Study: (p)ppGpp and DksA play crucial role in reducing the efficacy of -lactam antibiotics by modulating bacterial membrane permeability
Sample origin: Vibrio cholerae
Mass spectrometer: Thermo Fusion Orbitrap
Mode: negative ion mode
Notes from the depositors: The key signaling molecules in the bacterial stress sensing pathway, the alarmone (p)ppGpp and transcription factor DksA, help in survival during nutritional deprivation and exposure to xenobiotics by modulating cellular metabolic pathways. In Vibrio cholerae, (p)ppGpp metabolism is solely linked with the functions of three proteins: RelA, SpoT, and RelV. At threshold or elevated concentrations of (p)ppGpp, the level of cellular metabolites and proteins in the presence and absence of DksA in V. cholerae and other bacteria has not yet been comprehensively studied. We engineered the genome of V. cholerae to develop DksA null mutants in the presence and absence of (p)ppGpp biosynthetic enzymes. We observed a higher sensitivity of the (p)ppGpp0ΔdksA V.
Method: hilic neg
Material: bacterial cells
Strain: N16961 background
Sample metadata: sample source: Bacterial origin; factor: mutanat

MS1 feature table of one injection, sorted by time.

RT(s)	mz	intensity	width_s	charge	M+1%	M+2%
1171	184.994	6.0e3	64	-	-	-
1171	135.031	6.0e3	39	-	-	-
1171	99.020	5.5e3	58	-	-	-
1171	155.046	5.5e3	521	-	-	-
1173	220.971	3.5e4	207	-	-	-
1173	136.051	1.1e4	23	-	-	-
1173	221.155	9.7e3	12	-	-	-
1173	134.036	6.7e3	44	-	-	-
1173	292.192	5.0e3	12	-	-	-
1174	234.150	3.5e4	11	-	-	-
1174	352.213	3.2e4	12	1	31	-
1174	109.041	3.1e4	39	-	-	-
1174	224.166	2.5e4	85	-	-	-
1174	328.169	2.5e4	11	-	-	-
1174	311.296	1.7e4	18	-	-	-
1174	337.311	1.2e4	11	-	-	-
1174	228.005	1.1e4	175	-	-	-
1174	171.068	1.0e4	18	-	-	-
1174	157.052	9.8e3	25	-	-	-
1174	436.871	8.4e3	85	-	-	-
1174	330.166	8.2e3	7	-	-	-
1174	240.916	7.7e3	136	-	-	-
1174	235.121	7.6e3	11	-	-	-
1174	458.800	7.5e3	170	-	-	-
1174	338.894	7.2e3	51	-	-	-
1174	82.030	6.0e3	44	-	-	-
1174	139.051	5.7e3	55	-	-	-
1174	123.020	5.5e3	39	-	-	-
1174	297.280	5.5e3	7	-	-	-
1174	114.936	5.5e3	39	-	-	-
1174	666.060	4.9e3	9	-	-	-
1176	106.041	3.5e4	34	-	-	-
1176	91.030	2.3e4	78	-	-	-
1176	92.025	1.3e4	65	-	-	-
1176	172.063	1.2e4	27	-	-	-
1176	118.041	1.2e4	37	-	-	-
1176	135.895	8.9e3	113	-	-	-
1176	120.057	8.6e3	27	-	-	-
1176	107.025	7.3e3	53	-	-	-
1176	148.051	6.7e3	27	-	-	-
